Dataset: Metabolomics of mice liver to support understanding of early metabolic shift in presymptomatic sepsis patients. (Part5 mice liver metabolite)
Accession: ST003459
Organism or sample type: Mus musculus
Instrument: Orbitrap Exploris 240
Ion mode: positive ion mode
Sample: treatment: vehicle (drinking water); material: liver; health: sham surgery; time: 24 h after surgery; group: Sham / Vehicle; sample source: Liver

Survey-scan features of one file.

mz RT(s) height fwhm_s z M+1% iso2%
677.873 421 5.0e5 3 - - -
788.930 421 4.2e5 3 2 129 -
797.411 421 3.0e5 3 - - -
778.432 422 1.2e6 3 3 129 -
747.421 422 1.2e6 3 - - -
747.621 422 1.0e6 3 - - -
747.219 422 1.0e6 3 - - -
823.935 422 9.1e5 3 - - -
509.074 422 9.0e5 3 - - -
736.865 422 7.0e5 3 2 94 -
747.019 422 6.3e5 3 - - -
747.821 422 6.1e5 3 - - -
508.873 422 4.9e5 3 - - -
762.744 422 4.8e5 3 - - -
441.307 422 4.5e5 3 - - -
802.440 422 3.7e5 3 - - -
299.140 422 1.5e6 3 - - -
630.354 422 1.5e6 3 - - -
445.288 422 9.5e5 3 - - -
525.128 422 9.0e5 3 - - -
509.274 422 7.7e5 3 - - -
630.554 422 7.4e5 3 - - -
525.295 422 7.2e5 3 - - -
486.771 422 5.8e5 3 - - -
641.836 422 4.5e5 3 - - -
858.460 422 3.3e5 5 - - -
752.413 422 3.1e5 3 - - -
855.441 422 3.1e5 5 - - -
800.412 422 2.8e5 3 - - -
792.685 422 2.5e5 4 - - -
593.087 423 1.0e6 3 - - -
592.836 423 7.9e5 3 2 92 -
790.113 423 7.5e5 3 3 128 -
203.121 423 6.8e5 4 - - -
793.419 423 5.2e5 3 - - -
524.961 423 4.0e5 3 2 98 -
800.669 423 4.0e5 3 - - -
213.110 423 3.1e5 3 - - -
848.696 423 2.8e5 3 - - -
158.118 423 2.3e5 3 - - -
512.345 424 1.0e6 3 - - -
467.302 424 8.1e5 3 - - -
582.335 424 6.3e5 3 - - -
451.255 424 5.3e5 3 - - -
697.413 424 3.5e5 4 - - -
774.414 424 3.5e5 3 - - -
750.776 424 2.3e5 3 - - -
141.091 424 2.2e5 4 - - -
398.208 424 1.1e6 5 - - -
867.663 424 8.0e5 3 - - -
867.464 424 7.1e5 3 - - -
449.276 424 6.3e5 4 - - -
708.359 424 6.0e5 3 - - -
867.264 424 5.9e5 3 - - -
867.865 424 5.4e5 3 - - -
676.880 424 4.6e5 3 - - -
789.852 424 3.8e5 3 - - -
325.222 424 3.5e5 5 - - -
707.889 424 3.2e5 4 3 91 -
163.977 424 2.4e5 153 - - -
378.239 424 2.2e5 5 - - -
672.399 425 1.9e6 3 - - -
846.066 425 1.6e6 4 - - -
658.792 425 1.5e6 3 - - -
672.798 425 1.5e6 3 - - -
616.388 425 1.4e6 3 3 101 -
839.995 425 1.4e6 3 - - -
845.963 425 1.3e6 3 - - -
672.598 425 1.2e6 3 - - -
769.335 425 1.2e6 4 - - -
847.368 425 1.2e6 3 - - -
769.151 425 1.2e6 4 1 38 -
769.426 425 1.1e6 5 - - -
672.197 425 9.7e5 3 - - -
845.866 425 9.5e5 3 2 54 -
489.315 425 7.8e5 3 - - -
544.651 425 7.2e5 3 - - -
828.232 425 6.6e5 3 - - -
835.966 425 6.3e5 3 2 55 -
939.959 425 6.1e5 3 - - -
816.474 425 5.6e5 3 - - -
673.000 425 5.0e5 3 - - -
708.055 425 4.9e5 3 - - -
846.463 425 4.9e5 6 - - -
835.714 425 4.5e5 3 - - -
708.139 425 4.4e5 3 - - -
827.980 425 4.3e5 3 - - -
548.827 425 4.2e5 3 - - -
723.055 425 4.1e5 3 3 94 -
939.738 425 3.8e5 4 - - -
668.974 425 3.4e5 3 - - -
722.892 425 2.8e5 3 2 138 -
678.879 425 2.5e5 5 - - -
770.517 426 1.9e6 3 - - -
770.609 426 1.9e6 4 - - -
770.335 426 1.7e6 3 - - -
770.425 426 1.7e6 5 - - -
870.467 426 1.6e6 3 - - -
770.700 426 1.6e6 3 - - -
706.392 426 1.3e6 3 - - -
770.244 426 1.3e6 3 - - -
870.066 426 1.3e6 3 - - -
847.468 426 1.1e6 3 - - -
769.243 426 1.1e6 4 - - -
706.225 426 1.1e6 3 3 64 -
870.668 426 1.1e6 3 - - -
847.568 426 1.1e6 3 - - -
706.308 426 1.0e6 3 - - -
846.167 426 9.7e5 3 1 59 -
769.061 426 8.9e5 3 - - -
706.141 426 8.8e5 3 2 67 -
725.390 426 8.5e5 3 - - -
770.789 426 7.9e5 3 - - -
705.057 426 7.7e5 2 - - -
823.685 426 7.7e5 3 2 66 -
847.669 426 7.0e5 5 - - -
870.867 426 6.1e5 3 - - -
845.770 426 6.0e5 3 2 88 -
827.936 426 5.5e5 3 2 72 -
86.096 426 5.5e5 5 - - -
823.435 426 5.5e5 3 2 150 -
756.420 426 5.4e5 3 - - -
825.990 426 4.8e5 3 - - -
708.305 426 4.6e5 3 - - -
772.515 426 4.5e5 3 - - -
775.420 426 4.0e5 3 - - -
812.945 426 3.9e5 4 - - -
772.610 426 3.7e5 4 - - -
655.064 426 3.3e5 4 - - -
768.882 426 2.7e5 3 - - -
471.258 426 2.2e5 3 - - -
843.455 426 2.1e5 4 - - -
473.279 426 1.6e6 3 - - -
511.328 426 8.3e5 3 - - -
736.768 426 7.4e5 3 - - -
88.022 426 6.9e5 3 - - -
856.063 426 5.3e5 3 3 122 -
777.417 426 5.1e5 9 - - -
725.725 426 4.7e5 3 - - -
760.608 426 4.1e5 3 - - -
719.052 426 4.1e5 3 3 117 -
490.266 426 3.8e5 4 - - -
621.059 426 3.8e5 3 - - -
859.464 426 3.5e5 5 - - -
767.424 426 2.5e5 5 - - -
185.117 426 2.1e5 6 - - -
753.412 427 1.6e6 3 2 55 -
566.299 427 1.6e6 3 - - -
720.430 427 1.1e6 3 - - -
909.928 427 1.0e6 3 - - -
698.908 427 9.4e5 4 2 59 -
909.529 427 9.1e5 3 - - -
863.716 427 5.6e5 3 - - -
971.022 427 5.2e5 3 - - -
650.237 427 5.1e5 3 - - -
736.602 427 3.9e5 3 3 141 -
777.017 427 3.7e5 3 - - -
852.949 427 3.1e5 5 - - -
199.180 427 2.9e5 14 - - -
719.929 428 1.9e6 3 3 87 -
861.511 428 1.7e6 3 - - -
615.223 428 1.6e6 3 - - -
758.107 428 1.6e6 3 3 136 -
729.600 428 1.4e6 3 - - -
615.367 428 1.4e6 3 - - -
860.711 428 1.3e6 3 1 67 -
615.510 428 1.3e6 3 - - -
729.433 428 1.2e6 3 3 127 -
758.610 428 1.2e6 3 - - -
615.653 428 1.0e6 3 - - -
507.318 428 9.7e5 3 - - -
909.728 428 9.1e5 3 - - -
617.513 428 9.0e5 3 - - -
729.933 428 8.7e5 3 - - -
517.396 428 8.6e5 3 - - -
533.341 428 8.2e5 3 2 48 -
757.942 428 8.1e5 3 - - -
650.094 428 8.0e5 3 - - -
719.763 428 8.0e5 3 - - -
875.117 428 8.0e5 2 - - -
875.319 428 7.7e5 3 - - -
617.368 428 7.4e5 3 - - -
617.226 428 7.3e5 3 - - -
146.118 428 7.0e5 7 - - -
871.761 428 6.2e5 3 - - -
871.902 428 6.2e5 3 - - -
796.788 428 5.9e5 3 3 133 -
910.128 428 5.6e5 3 - - -
615.080 428 5.3e5 3 - - -
863.915 428 5.0e5 3 - - -
875.721 428 4.8e5 3 - - -
770.114 428 4.7e5 3 - - -
466.274 428 4.6e5 3 - - -
852.693 428 4.4e5 3 - - -
871.476 428 2.9e5 3 - - -
895.876 428 2.7e5 3 - - -
593.328 428 1.6e6 3 - - -
821.460 428 1.3e6 3 2 93 -
821.709 428 1.2e6 3 - - -
219.138 428 7.5e5 3 - - -
